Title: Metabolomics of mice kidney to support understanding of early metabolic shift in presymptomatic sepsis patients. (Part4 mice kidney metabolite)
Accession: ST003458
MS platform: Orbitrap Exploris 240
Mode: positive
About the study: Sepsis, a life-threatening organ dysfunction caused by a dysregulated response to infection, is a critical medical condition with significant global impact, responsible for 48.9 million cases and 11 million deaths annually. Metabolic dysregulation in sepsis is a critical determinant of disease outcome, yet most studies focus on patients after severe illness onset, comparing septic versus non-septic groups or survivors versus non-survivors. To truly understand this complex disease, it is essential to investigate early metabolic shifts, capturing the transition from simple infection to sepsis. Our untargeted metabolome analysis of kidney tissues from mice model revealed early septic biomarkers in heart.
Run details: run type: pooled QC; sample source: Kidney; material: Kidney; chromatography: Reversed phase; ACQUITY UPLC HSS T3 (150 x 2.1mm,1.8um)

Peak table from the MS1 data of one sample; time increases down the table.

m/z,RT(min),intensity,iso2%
537.306,6.70,4.9e5,-
366.202,6.70,4.5e5,-
447.282,6.70,4.4e5,-
550.288,6.70,4.3e5,-
732.436,6.70,4.1e5,-
226.081,6.70,4.1e5,-
805.458,6.70,3.8e5,-
655.340,6.70,3.8e5,-
627.345,6.70,2.9e5,-
765.653,6.70,2.9e5,-
201.123,6.70,2.9e5,-
596.791,6.70,2.8e5,-
400.186,6.70,2.7e5,-
781.082,6.71,1.7e6,-
696.170,6.71,1.7e6,-
586.816,6.71,9.9e5,-
695.919,6.71,9.0e5,-
336.138,6.71,8.1e5,-
393.757,6.71,7.6e5,-
927.891,6.71,6.8e5,-
412.210,6.71,5.6e5,-
670.910,6.71,4.6e5,-
397.185,6.71,3.6e5,-
765.405,6.71,3.5e5,-
554.810,6.71,3.3e5,-
360.195,6.71,3.3e5,-
788.745,6.71,3.3e5,-
703.048,6.71,3.0e5,-
445.759,6.71,2.5e5,-
520.333,6.72,2.0e6,-
269.147,6.72,1.2e6,-
297.142,6.72,1.1e6,-
559.344,6.72,9.2e5,-
591.810,6.72,9.0e5,-
541.295,6.72,7.1e5,-
696.670,6.72,6.3e5,-
723.805,6.72,6.1e5,-
275.113,6.72,5.8e5,-
723.404,6.72,4.7e5,-
416.732,6.72,4.5e5,-
336.542,6.72,4.5e5,-
417.234,6.72,4.0e5,-
524.830,6.72,3.1e5,-
73.065,6.72,2.6e5,-
719.435,6.72,2.6e5,-
784.219,6.72,2.4e5,-
679.757,6.74,1.6e6,-
520.351,6.74,1.3e6,-
510.320,6.74,8.9e5,-
548.304,6.74,8.4e5,-
357.215,6.74,7.2e5,-
730.064,6.74,7.0e5,-
510.069,6.74,6.4e5,-
713.423,6.74,6.1e5,-
186.149,6.74,5.3e5,-
226.144,6.74,4.1e5,-
684.402,6.74,3.6e5,-
378.203,6.74,3.5e5,-
549.083,6.74,3.5e5,-
774.127,6.74,3.3e5,-
548.833,6.74,3.1e5,-
832.961,6.74,2.9e5,-
799.428,6.74,2.6e5,-
581.098,6.74,2.5e5,-
494.779,6.75,1.2e6,-
261.145,6.75,1.1e6,-
807.918,6.75,1.0e6,-
309.181,6.75,9.4e5,-
403.251,6.75,6.4e5,-
646.536,6.75,6.3e5,-
808.168,6.75,6.1e5,-
646.738,6.75,5.7e5,-
285.124,6.75,5.7e5,-
594.001,6.75,5.3e5,-
731.441,6.75,5.2e5,-
206.154,6.75,4.3e5,-
654.834,6.75,3.9e5,-
646.336,6.75,3.9e5,-
646.937,6.75,3.4e5,-
808.420,6.75,3.3e5,-
699.677,6.75,3.0e5,-
302.149,6.75,2.6e5,-
273.121,6.76,1.3e6,-
600.315,6.76,1.1e6,-
180.102,6.76,1.1e6,-
380.218,6.76,9.2e5,-
642.353,6.76,6.7e5,-
402.200,6.76,6.6e5,-
708.763,6.76,5.8e5,-
621.720,6.76,4.3e5,-
340.260,6.76,4.2e5,-
405.215,6.76,3.0e5,-
625.366,6.76,2.8e5,-
663.385,6.76,2.6e5,-
565.016,6.76,2.4e5,-
578.852,6.77,6.5e5,-
588.995,6.77,6.1e5,-
357.152,6.77,5.8e5,-
597.838,6.77,5.2e5,-
800.094,6.77,4.8e5,-
233.102,6.77,2.8e5,-
310.150,6.77,2.7e5,-
166.086,6.77,2.7e5,-
707.718,6.77,2.6e5,-
577.340,6.77,2.4e5,-
822.440,6.77,2.4e5,-
564.360,6.78,1.6e6,-
538.249,6.78,1.2e6,-
516.267,6.78,9.5e5,-
472.783,6.78,8.8e5,-
303.132,6.78,5.4e5,-
488.254,6.78,5.2e5,-
650.963,6.78,4.9e5,-
626.285,6.78,4.8e5,-
604.846,6.78,4.6e5,-
384.190,6.78,4.3e5,-
190.086,6.78,3.9e5,-
684.431,6.78,3.1e5,-
723.677,6.78,2.8e5,-
782.759,6.78,2.6e5,-
315.105,6.78,2.6e5,-
530.330,6.79,1.9e6,-
572.814,6.79,1.2e6,-
694.914,6.79,1.2e6,-
695.165,6.79,9.9e5,-
813.201,6.79,9.0e5,-
764.411,6.79,8.9e5,-
812.950,6.79,7.9e5,-
437.240,6.79,6.9e5,-
650.763,6.79,6.3e5,-
694.664,6.79,6.1e5,-
421.245,6.79,6.1e5,-
650.562,6.79,5.7e5,-
763.115,6.79,5.7e5,-
558.658,6.79,5.4e5,-
193.143,6.79,4.6e5,-
812.700,6.79,4.6e5,-
346.324,6.79,3.8e5,-
459.222,6.79,3.3e5,-
650.360,6.79,3.0e5,-
651.163,6.79,2.7e5,-
589.824,6.79,2.4e5,-
500.356,6.79,2.3e5,-
423.258,6.80,2.0e6,-
542.786,6.80,1.9e6,-
544.791,6.80,1.1e6,-
316.187,6.80,7.3e5,-
394.234,6.80,6.1e5,-
744.407,6.80,3.8e5,-
857.678,6.80,3.5e5,-
203.139,6.80,3.2e5,-
416.215,6.80,2.8e5,-
714.733,6.80,2.8e5,-
694.390,6.80,2.4e5,-
472.765,6.81,1.9e6,-
594.317,6.81,9.3e5,-
213.160,6.81,9.0e5,-
534.288,6.81,7.0e5,-
199.144,6.81,6.8e5,-
299.140,6.81,6.4e5,-
316.212,6.81,5.9e5,-
682.374,6.81,3.9e5,-
800.929,6.81,3.8e5,-
164.074,6.81,2.8e5,-
783.761,6.81,2.3e5,-
839.474,6.82,1.1e6,-
493.303,6.82,8.9e5,-
340.163,6.82,5.6e5,-
750.875,6.82,2.8e5,-
696.396,6.83,1.8e6,-
249.127,6.83,1.7e6,-
870.494,6.83,1.5e6,-
580.831,6.83,1.3e6,-
608.384,6.83,9.8e5,-
316.223,6.83,7.9e5,-
338.205,6.83,5.2e5,-
573.814,6.83,4.7e5,-
718.897,6.83,4.1e5,-
423.230,6.83,3.8e5,-
652.347,6.83,3.6e5,-
707.380,6.83,3.1e5,-
465.214,6.83,3.0e5,-
818.422,6.83,2.7e5,-
567.311,6.83,2.5e5,-
210.110,6.84,2.0e6,-
696.997,6.84,1.5e6,-
572.341,6.84,1.4e6,-
557.334,6.84,1.2e6,-
580.664,6.84,1.2e6,-
474.283,6.84,1.1e6,-
733.712,6.84,1.1e6,-
644.687,6.84,9.9e5,-
697.198,6.84,9.5e5,-
870.242,6.84,9.3e5,-
433.248,6.84,8.1e5,-
905.512,6.84,6.9e5,-
188.128,6.84,6.1e5,-
653.967,6.84,5.5e5,-
498.832,6.84,4.5e5,-
594.356,6.84,4.0e5,-
